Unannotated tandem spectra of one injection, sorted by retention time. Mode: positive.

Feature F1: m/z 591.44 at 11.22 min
strong (>30%): 391.22 392.23 432.30 448.30 591.40
medium (5-30%): 226.95 305.13 320.86 390.23 433.30 449.30 476.29 477.29 534.37 588.40 588.45 588.56 589.40

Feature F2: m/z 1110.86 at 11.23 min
strong (>30%): 226.95 569.38
medium (5-30%): 343.04 362.92 430.91 465.26 498.91 566.90 570.38 593.62 838.86 839.47 839.48 840.49 974.82 975.84 1020.14 1110.79

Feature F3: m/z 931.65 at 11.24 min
strong (>30%): 565.28 931.60
medium (5-30%): 226.95 438.50 441.29 442.31 556.87 566.28 567.29 569.38 593.27 594.28 606.24 607.25 653.30 654.31 728.78 929.62

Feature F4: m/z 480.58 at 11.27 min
strong (>30%): 441.30 442.30 480.55
medium (5-30%): 158.96 208.95 226.95 242.28 243.29 257.29 257.68 270.31 277.96 295.11 315.15 403.40 404.32 448.07 477.52

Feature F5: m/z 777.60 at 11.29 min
strong (>30%): 777.55
medium (5-30%): 226.95 293.19 311.94 326.98 337.27 338.31 362.92 363.68 430.92 430.97 441.29 467.53 497.31 521.31 522.31 571.39 774.88

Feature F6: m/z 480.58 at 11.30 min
strong (>30%): 441.30 480.55
medium (5-30%): 139.08 174.08 174.99 209.43 218.58 226.95 254.29 256.26 307.16 369.22 369.79 441.23 442.30 447.65 464.43 478.24

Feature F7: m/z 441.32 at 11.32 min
strong (>30%): 441.30
medium (5-30%): 438.50 439.51
weak (<5%): 158.96 208.18 226.95 270.95 312.22 315.15 329.20 345.10 371.16 398.99 408.26 437.50 438.11 438.78 439.28

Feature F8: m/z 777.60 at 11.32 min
strong (>30%): 226.95 497.31 777.55
medium (5-30%): 127.04 157.08 158.96 362.92 441.30 466.56 498.30 523.33 524.33 573.85 605.18 613.45 774.87 775.88 777.45

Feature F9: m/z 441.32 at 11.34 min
strong (>30%): 441.30
medium (5-30%): 438.50 439.50
weak (<5%): 226.95 306.89 315.16 371.16 439.27 441.21 441.50

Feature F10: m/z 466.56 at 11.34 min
strong (>30%): 466.53
medium (5-30%): 149.02 226.94 298.89 430.93
weak (<5%): 136.17 144.93 228.95 240.27 242.28 256.25 271.16 350.79 399.17 464.22 464.52 466.18 466.68

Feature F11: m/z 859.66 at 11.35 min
strong (>30%): 441.30 442.30
medium (5-30%): 97.29 225.03 226.95 275.87 315.15 383.22 433.89 438.50 439.51 443.31 660.81 709.68 793.52 802.81 856.77 859.68

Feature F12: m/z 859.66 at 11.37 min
strong (>30%): 441.29 442.30
medium (5-30%): 158.96 158.98 203.12 226.95 227.95 242.92 298.31 315.20 316.15 362.93 373.78 438.51 439.51 443.31 651.87 856.48

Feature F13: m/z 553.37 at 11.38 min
strong (>30%): 497.28 498.28 550.63
medium (5-30%): 226.95 236.06 254.29 310.88 352.90 414.91 441.22 441.30 442.31 486.05 492.55 493.55 508.55 551.62 553.38

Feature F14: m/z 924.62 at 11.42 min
strong (>30%): 226.95 537.23 538.23 613.24 645.27 924.56
medium (5-30%): 121.81 404.91 430.91 439.16 523.19 539.24 566.89 614.24 646.27 920.57 921.65 922.00

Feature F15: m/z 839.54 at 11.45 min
strong (>30%): 226.95 583.25 839.49
medium (5-30%): 99.87 158.96 283.45 294.93 362.93 430.91 498.91 566.89 584.26 634.88 695.69 702.86 705.00 770.84 837.55

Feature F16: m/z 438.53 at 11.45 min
strong (>30%): 438.50
medium (5-30%): 163.06 327.40
weak (<5%): 82.62 107.09 147.19 214.26 305.86 316.16 369.08 371.15 410.86 429.43 436.74 438.24 438.27 438.35 438.78

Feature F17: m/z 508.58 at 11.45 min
strong (>30%): 508.55
medium (5-30%): 186.17 226.95 254.88 256.26 261.03 282.31 284.29 356.37 371.16 430.13 438.23 441.29 442.30 451.78 461.82 489.82 508.83

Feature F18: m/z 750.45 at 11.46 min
strong (>30%): 709.38 710.38 711.38
medium (5-30%): 105.18 226.95 362.92 494.56 694.38 712.38 713.39 746.85 747.86 750.40 750.50
weak (<5%): 457.26 631.40 683.56 711.59

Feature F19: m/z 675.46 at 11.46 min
strong (>30%): 675.42
medium (5-30%): 195.08 242.92 245.66 362.93 388.87 472.88 485.28 541.35 672.44 675.60
weak (<5%): 253.88 336.93 338.92 540.83 545.41 673.53 675.55

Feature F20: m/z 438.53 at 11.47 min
strong (>30%): 438.50
medium (5-30%): 329.05 371.17 429.72
weak (<5%): 174.13 219.93 245.03 247.81 270.97 327.86 329.94 355.48 361.27 372.16 408.49 436.73 438.57 438.91

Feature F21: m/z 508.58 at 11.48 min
strong (>30%): 508.55
medium (5-30%): 53.60 88.52 170.99 190.24 226.25 256.26 272.97 282.32 284.29 304.89 321.13 354.37 371.15 441.30 442.29 449.02 505.43

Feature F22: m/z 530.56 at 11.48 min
strong (>30%): 226.95 530.53
medium (5-30%): 74.75 158.96 162.01 200.95 314.39 317.80 350.08 351.03 360.92 410.76 463.82 488.02 496.33 502.37 509.98 527.54

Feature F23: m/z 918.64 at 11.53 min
strong (>30%): 537.22 613.24
medium (5-30%): 226.95 430.91 494.56 538.23 551.25 552.26 555.23 574.00 579.26 614.24 625.21 639.27 640.28 645.27 651.86 916.60

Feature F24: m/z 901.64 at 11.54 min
strong (>30%): 226.95 591.26 634.87 901.58
medium (5-30%): 362.93 430.92 498.90 520.24 531.24 563.26 564.28 592.27 606.28 623.28 702.86 770.85 839.49 869.56

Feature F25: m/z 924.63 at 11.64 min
strong (>30%): 537.36 538.36 645.43 924.80
medium (5-30%): 227.01 539.37 613.39 614.40 646.44 647.44
weak (<5%): 581.36 615.40

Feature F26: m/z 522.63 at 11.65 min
strong (>30%): 522.73
medium (5-30%): 184.93
weak (<5%): 55.79 88.62 159.00 229.15 270.38 271.41 280.58 402.44 414.51 420.07 453.84 476.29 489.44 511.53 520.57 520.72

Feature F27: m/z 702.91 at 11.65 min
strong (>30%): 159.00 227.01 431.02 499.03
medium (5-30%): 60.62 95.95 189.05 189.21 202.65 228.01 267.85 363.02 431.07 567.03 567.14 569.52 570.53 699.66

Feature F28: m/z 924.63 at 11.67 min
strong (>30%): 537.23 538.23 613.24 645.27 924.57
medium (5-30%): 539.23 614.24 615.25 646.27
weak (<5%): 226.95 362.92 430.91 540.24 553.21 647.28 787.84 922.01 922.55

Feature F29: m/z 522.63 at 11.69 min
strong (>30%): 520.43 522.60
medium (5-30%): 270.24 298.27
weak (<5%): 299.28 320.87 520.57 522.44

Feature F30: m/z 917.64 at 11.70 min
strong (>30%): 537.23 579.25 613.25 645.27 917.58
medium (5-30%): 226.95 442.31 494.57 495.57 503.24 538.23 552.27 565.24 580.26 606.26 607.25 639.28 640.28

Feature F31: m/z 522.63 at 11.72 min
strong (>30%): 520.44 522.60
medium (5-30%): 270.24 522.44
weak (<5%): 226.95 271.24 271.31 272.24 298.27 299.28 320.87 330.84 388.86 520.58

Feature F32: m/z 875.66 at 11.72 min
strong (>30%): 226.95 596.30 597.31 875.61
medium (5-30%): 158.97 294.94 336.94 362.93 430.92 510.26 517.23 535.23 566.90 581.28 582.26 598.31 634.86 873.56

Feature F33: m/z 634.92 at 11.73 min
strong (>30%): 158.96 226.95 362.93 430.91
medium (5-30%): 90.98 112.78 159.97 227.95 292.96 294.94 321.22 363.93 431.91 498.91 499.91 569.39 571.42 631.97

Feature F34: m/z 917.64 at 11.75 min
strong (>30%): 537.23 613.24 645.27 917.58
medium (5-30%): 226.95 551.26 552.27 553.22 553.29 565.24 566.25 579.26 580.26 581.23 607.26 614.24 639.28 640.29

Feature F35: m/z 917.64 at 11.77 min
strong (>30%): 537.22 613.24 645.27
medium (5-30%): 226.95 243.94 479.24 521.24 538.23 552.26 565.24 579.26 580.26 581.22 639.28 640.28 646.26 915.55 917.58

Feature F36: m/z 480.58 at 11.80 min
strong (>30%): 480.55
medium (5-30%): 142.12 202.90 242.29 256.26 282.32 298.11 315.15 315.17 330.37 371.17 417.89 419.78 440.76 441.30 442.29 443.31 478.51

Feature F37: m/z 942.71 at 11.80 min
strong (>30%): 226.95 522.59 607.29 942.64
medium (5-30%): 158.96 362.92 521.43 523.60 532.24 593.27 601.31 634.86 662.34 663.36 664.35 667.31 939.56 940.56

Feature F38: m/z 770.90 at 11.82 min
strong (>30%): 226.95 362.93 430.91 498.90 566.89 634.88
medium (5-30%): 132.99 158.96 227.96 430.85 431.92 432.92 497.31 499.90 570.38 635.90 702.86 770.85

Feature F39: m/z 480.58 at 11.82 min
strong (>30%): 441.29 480.55
medium (5-30%): 140.96 184.89 226.96 256.31 257.29 258.29 265.35 278.14 311.30 318.63 380.42 416.70 437.47 465.53 478.78 480.84

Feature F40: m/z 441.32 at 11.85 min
strong (>30%): 438.50 441.30
medium (5-30%): 439.50
weak (<5%): 164.07 257.37 261.76 283.15 308.88 327.18 401.01 434.41 438.13 438.80 438.87 439.16 439.28 439.79 441.23

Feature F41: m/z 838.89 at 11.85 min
strong (>30%): 97.86 226.95 362.93 430.91 566.88 702.86
medium (5-30%): 67.32 146.12 158.96 227.96 294.94 317.15 703.89 704.87 770.85 771.90 835.59 838.84

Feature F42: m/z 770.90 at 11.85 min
strong (>30%): 226.95 430.91 498.90
medium (5-30%): 158.96 167.07 179.11 226.92 294.94 360.96 362.92 473.07 499.91 543.73 566.89 618.57 634.87 767.72 770.86

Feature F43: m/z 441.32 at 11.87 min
strong (>30%): 438.50 441.29
medium (5-30%): 439.50
weak (<5%): 158.96 176.08 187.76 226.95 249.99 315.16 337.35 370.96 374.25 396.99 410.34 412.53 438.45 440.94 441.50

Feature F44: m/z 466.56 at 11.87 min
strong (>30%): 466.53
medium (5-30%): 65.81 171.10 226.96 236.15 359.32 362.93 397.24 422.95 464.50 466.82
weak (<5%): 112.39 177.09 185.90 226.25 238.25 242.28 369.39

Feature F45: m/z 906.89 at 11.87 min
strong (>30%): 226.95 520.24 592.26 770.85 903.56 904.57
medium (5-30%): 158.96 362.93 430.91 519.24 533.25 591.25 634.87 702.86 839.49 840.50 902.58 906.57

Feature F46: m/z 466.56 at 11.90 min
strong (>30%): 466.53
medium (5-30%): 226.95 466.32
weak (<5%): 109.10 159.96 242.28 243.29 244.52 275.17 292.32 337.25 362.93 365.43 421.36 430.91 457.51 464.52 466.82

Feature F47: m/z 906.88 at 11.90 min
strong (>30%): 226.95 362.92 591.26 839.50 902.58 903.57 904.56
medium (5-30%): 430.91 498.91 537.25 575.27 592.26 593.26 607.28 702.86 770.85 840.49 871.56

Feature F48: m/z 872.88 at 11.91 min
strong (>30%): 158.96 226.95 362.93 430.91 535.24 566.88 593.28 596.30 597.30 598.30 634.87
medium (5-30%): 441.29 551.27 570.37 581.27 594.26 596.35 872.57

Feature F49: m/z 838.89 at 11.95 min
strong (>30%): 227.01 295.02 363.02 431.03 499.04 567.04 635.05 703.06 771.05 839.07
medium (5-30%): 144.42 159.01 568.06 583.41 584.47 617.68 702.87 709.50

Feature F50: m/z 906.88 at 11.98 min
strong (>30%): 227.01 567.05 592.42 902.82 903.83 904.82
medium (5-30%): 363.02 492.38 521.39 531.37 564.43 591.42 593.43 623.45 624.45 635.05 703.05 839.72

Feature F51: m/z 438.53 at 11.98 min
strong (>30%): 438.62
medium (5-30%): 242.34 270.39 271.39 301.25 305.02 307.83 315.26 358.27 371.25 372.26 373.55 396.08 434.42 438.56
weak (<5%): 214.72 243.36 438.46

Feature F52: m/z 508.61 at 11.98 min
strong (>30%): 508.71
medium (5-30%): 209.74 227.01 245.05 256.33 282.39 285.38 287.07 306.97 377.75 441.42 441.53 442.47 449.93 471.91 475.42 494.30 508.80

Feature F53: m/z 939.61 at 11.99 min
strong (>30%): 227.01 363.02 431.03 522.74 538.37 567.04 591.43 592.42 599.37 603.49 613.40 629.41 630.40 660.46 662.52 663.53 664.53 939.81

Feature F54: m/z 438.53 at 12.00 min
strong (>30%): 438.60
medium (5-30%): 89.39 112.14 119.62 214.30 227.01 270.37 284.39 301.07 301.24 353.42 371.24 389.27 399.05 409.86 432.86 436.81

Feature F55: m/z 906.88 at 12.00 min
strong (>30%): 227.00 431.01 564.40 592.40 635.02 703.02 902.79 903.78 904.78
medium (5-30%): 295.01 363.01 521.38 591.39 606.41 625.44 628.37 771.02 840.70

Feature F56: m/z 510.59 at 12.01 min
strong (>30%): 508.69
medium (5-30%): 242.98 243.99 256.32 270.37 274.88 282.37 284.35 305.04 315.88 363.02 410.56 441.40 449.89 508.23 510.46 510.60 510.68

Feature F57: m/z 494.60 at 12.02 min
strong (>30%): 494.80
medium (5-30%): 227.06 242.40
weak (<5%): 86.73 109.91 159.04 201.93 244.41 254.42 270.44 282.44 337.78 357.32 363.11 404.28 452.70 465.25 494.65

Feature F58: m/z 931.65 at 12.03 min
strong (>30%): 565.54 566.55 929.67 932.02
medium (5-30%): 227.06 363.09 503.48 510.79 548.49 594.54 607.54 608.54 609.60 653.60 654.61 846.01 886.97 931.67

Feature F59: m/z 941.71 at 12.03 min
strong (>30%): 227.06 591.54 629.53 663.66 940.01 942.09
medium (5-30%): 431.11 514.48 522.84 574.52 604.62 607.58 630.53 662.67 664.66 668.63 870.96 941.99

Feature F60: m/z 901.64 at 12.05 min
strong (>30%): 591.53 592.54 623.57 902.00
medium (5-30%): 227.05 515.48 531.49 532.49 559.49 563.52 564.53 575.53 590.52 593.54 622.57 624.58 771.21 869.96

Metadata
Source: Cyanobacteria
Instrument: maXis
Preparation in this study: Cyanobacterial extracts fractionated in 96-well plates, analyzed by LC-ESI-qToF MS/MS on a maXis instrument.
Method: LC-ESI-qToF MS/MS, maXis
Study: Cyanobacteria
MassIVE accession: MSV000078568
